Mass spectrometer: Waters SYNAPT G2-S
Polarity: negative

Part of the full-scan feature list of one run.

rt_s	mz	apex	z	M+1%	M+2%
367	487.308	2.0e2	-	-	-
367	223.134	1.8e2	-	-	-
367	323.221	1.6e2	-	-	-
367	130.984	1.5e2	-	-	-
367	384.937	1.4e2	-	-	-
367	145.088	1.2e2	-	-	-
370	323.168	2.4e2	-	-	-
370	475.179	2.2e2	-	-	-
370	215.165	1.7e2	-	-	-
370	329.235	1.6e2	-	-	-
370	269.139	1.6e2	-	-	-
370	612.315	1.6e2	-	-	-
370	257.176	1.6e2	-	-	-
370	411.241	1.6e2	-	-	-
370	294.136	1.5e2	-	-	-
370	655.424	1.5e2	-	-	-
370	225.112	1.5e2	-	-	-
370	143.989	1.2e2	-	-	-
373	171.984	2.0e2	-	-	-
373	313.105	2.0e2	-	-	-
373	251.096	1.9e2	-	-	-
373	1031.578	1.8e2	-	-	-
373	557.332	1.4e2	-	-	-
373	283.155	1.4e2	-	-	-
373	286.145	1.2e2	-	-	-
376	381.194	2.2e2	-	-	-
376	285.134	1.8e2	-	-	-
376	225.077	1.7e2	-	-	-
376	327.265	1.6e2	-	-	-
376	510.314	1.5e2	-	-	-
376	197.155	1.3e2	-	-	-
381	208.987	1.9e2	-	-	-
381	412.196	1.8e2	-	-	-
381	199.025	1.4e2	-	-	-
381	193.098	1.4e2	-	-	-
381	251.131	1.2e2	-	-	-
384	431.188	2.1e2	-	-	-
384	224.057	2.0e2	-	-	-
384	367.229	2.0e2	-	-	-
384	237.078	1.8e2	-	-	-
